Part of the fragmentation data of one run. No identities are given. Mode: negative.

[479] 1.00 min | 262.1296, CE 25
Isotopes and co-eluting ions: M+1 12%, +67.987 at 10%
{202.1079|7 172.0972|8 130.0864|100 101.0234|18}

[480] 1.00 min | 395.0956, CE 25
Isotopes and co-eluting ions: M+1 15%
{311.0505|9 310.1416|8 301.2108|3 243.0619|33 200.0552|5 179.0068|4 151.0391|19 151.0253|100 124.0063|9 112.9847|4 109.9852|4 107.0494|4}

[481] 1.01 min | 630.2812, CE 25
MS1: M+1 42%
{158.9746|97 115.9197|100 112.9843|4 100.9324|9}

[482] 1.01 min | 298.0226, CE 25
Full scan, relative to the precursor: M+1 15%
{254.1261|5 151.0254|100 135.0304|7 124.0065|17 118.0500|27}

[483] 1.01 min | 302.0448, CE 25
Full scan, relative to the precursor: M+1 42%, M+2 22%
{258.1457|20 242.0799|100 226.1188|60 196.1452|12 182.1306|13 151.0254|43 139.9827|13 127.0501|26 124.0507|49}

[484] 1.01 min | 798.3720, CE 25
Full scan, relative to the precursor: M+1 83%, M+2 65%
{158.9747|90 115.9197|100 100.9327|8}

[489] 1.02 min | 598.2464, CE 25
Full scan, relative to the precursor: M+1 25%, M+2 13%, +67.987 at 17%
{514.2839|100 158.9746|5 115.9196|5}

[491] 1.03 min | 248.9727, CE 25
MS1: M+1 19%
{248.9730|100 212.9493|1 205.1236|1 203.0511|1 189.0569|2 181.0695|4 180.0655|1 165.0746|1 154.9728|1 135.0499|2 135.0304|9 134.0463|2 124.0065|3 117.0739|2 116.9278|1 116.0706|2 115.9198|1 112.9846|16 101.0234|1}

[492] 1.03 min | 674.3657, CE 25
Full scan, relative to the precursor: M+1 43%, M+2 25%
{674.3687|7 638.3896|100 606.3653|6 453.2824|11 301.2393|4 301.2058|4 227.1145|4 158.9744|7 124.0068|4 115.9195|6}

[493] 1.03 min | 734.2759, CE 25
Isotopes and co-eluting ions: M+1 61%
{582.2711|16 515.2905|7 514.2841|100 514.2005|7 498.2877|12 301.2144|5 173.0719|4 158.9746|97 116.9269|5 115.9197|90 100.9324|9}

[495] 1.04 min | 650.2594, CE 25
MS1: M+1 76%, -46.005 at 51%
{620.3466|6 606.2947|4 582.2726|11 566.2802|3 514.2841|100 498.2892|44 158.9745|3}

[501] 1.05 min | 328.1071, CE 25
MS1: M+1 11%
{252.2083|3 244.0647|7 201.0601|3 191.9937|4 179.0554|5 148.0429|100 129.1023|3 129.0660|4 124.0064|11 119.0340|10 113.0235|6 101.0234|9 89.0232|18}

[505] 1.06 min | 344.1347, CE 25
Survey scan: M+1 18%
{314.2098|5 300.1934|4 282.1823|4 268.1671|5 191.9935|7 179.0553|5 164.0710|100 164.0389|5 147.0445|7 124.0065|14 119.0341|7 113.0233|6 101.0233|9 89.0233|13}

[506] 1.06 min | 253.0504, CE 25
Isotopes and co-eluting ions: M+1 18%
{253.0505|100 209.1537|1 207.1381|1 179.0547|1 119.0339|1 101.0232|1 89.0233|1}

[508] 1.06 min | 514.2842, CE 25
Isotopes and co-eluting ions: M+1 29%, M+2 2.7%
{514.2839|100 227.2252|1}

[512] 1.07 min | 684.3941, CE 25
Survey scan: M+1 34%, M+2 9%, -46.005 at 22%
{638.3887|100 606.3632|8 514.2852|4 453.2828|11 411.2370|6 227.1146|5}

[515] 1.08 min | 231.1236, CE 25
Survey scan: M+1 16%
{231.1234|100 226.8170|1 187.9402|1 187.1091|1 75.0076|6}

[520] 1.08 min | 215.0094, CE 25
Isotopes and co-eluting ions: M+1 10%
{215.1271|1 215.0580|1 215.0485|1 215.0092|100}

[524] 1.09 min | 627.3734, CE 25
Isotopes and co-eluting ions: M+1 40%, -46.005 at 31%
{581.3667|64 543.2611|12 475.2686|100 407.2805|8 389.0150|8 381.4413|8 340.1986|42 301.2187|10 238.1275|9 227.7895|15 219.0253|8 218.0226|10 147.9649|7 112.9852|13 76.8825|7}

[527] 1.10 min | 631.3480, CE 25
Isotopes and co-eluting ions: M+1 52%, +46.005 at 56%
{631.3468|17 601.3367|100 525.3139|4 485.4426|4 455.3174|35 430.2450|13 412.2362|7 377.0141|4 357.2139|13 301.2311|7 260.1405|5 226.8972|12 190.0213|4 186.1241|11 175.0234|8 159.9750|7 158.9749|16 116.9196|6 115.9201|17 113.0234|14 112.9849|5}

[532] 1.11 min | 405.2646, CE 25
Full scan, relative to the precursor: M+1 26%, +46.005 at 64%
{405.2644|100 375.1786|1}

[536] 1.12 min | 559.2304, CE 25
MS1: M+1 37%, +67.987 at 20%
{513.3118|3 475.2671|100 407.2810|11 362.2417|5 226.9638|3 151.0248|15 112.9848|8}

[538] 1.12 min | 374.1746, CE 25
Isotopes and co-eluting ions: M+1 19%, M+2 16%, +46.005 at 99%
{374.1776|91 356.2507|4 342.1466|4 332.1651|28 326.1772|20 301.2130|5 300.1402|6 299.1453|3 298.1600|18 284.1616|9 257.1320|6 256.1478|5 250.1557|4 213.0697|6 201.1240|7 189.0694|100 172.0433|12 169.0972|45 152.0704|4 147.0587|6 141.0658|30 99.0552|3 84.0077|6}

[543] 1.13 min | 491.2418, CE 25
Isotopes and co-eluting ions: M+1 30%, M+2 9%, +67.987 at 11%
{491.2412|67 407.2800|100 405.2646|3}

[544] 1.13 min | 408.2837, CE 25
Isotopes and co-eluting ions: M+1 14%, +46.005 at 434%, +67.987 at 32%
{408.2836|100 362.2085|1 242.1183|1 189.0697|1 102.0767|1 102.0681|1}

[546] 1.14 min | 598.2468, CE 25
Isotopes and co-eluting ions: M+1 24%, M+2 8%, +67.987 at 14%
{514.2847|100 158.9748|3 151.0258|3}

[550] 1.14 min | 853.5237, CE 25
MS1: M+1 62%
{853.5249|100 767.6878|1 708.7826|1 657.1097|1 633.3310|1 445.2382|3 407.2809|31 406.2653|2 405.2618|2 403.6952|2}

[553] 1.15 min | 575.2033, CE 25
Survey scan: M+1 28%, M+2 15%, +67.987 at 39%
{545.2843|16 491.2416|100 407.2800|52 405.2648|5 360.1797|5 128.9586|6 120.9952|4}

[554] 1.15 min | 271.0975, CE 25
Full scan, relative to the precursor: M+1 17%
{271.0974|100 256.0737|1 203.0822|1 136.0156|4 135.0300|1 135.0073|1 123.0075|1 109.0283|1 107.0127|2}

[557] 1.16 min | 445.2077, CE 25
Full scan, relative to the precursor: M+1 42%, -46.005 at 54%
{399.2670|65 383.8869|49 377.2357|66 301.2403|59 301.2070|68 216.7787|47 141.8363|56 135.0299|100 113.0228|51 110.9291|68 86.9390|48}

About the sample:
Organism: Mus musculus
Mass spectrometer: Thermo Q Exactive Plus Orbitrap
Study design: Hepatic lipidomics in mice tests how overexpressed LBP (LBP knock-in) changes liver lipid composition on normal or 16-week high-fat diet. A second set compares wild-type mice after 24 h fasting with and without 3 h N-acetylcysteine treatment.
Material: liver
Method: negative mode, reversed phase C18
Genotype: wild type
Treatment: 24 h fasting, no NAC
Sample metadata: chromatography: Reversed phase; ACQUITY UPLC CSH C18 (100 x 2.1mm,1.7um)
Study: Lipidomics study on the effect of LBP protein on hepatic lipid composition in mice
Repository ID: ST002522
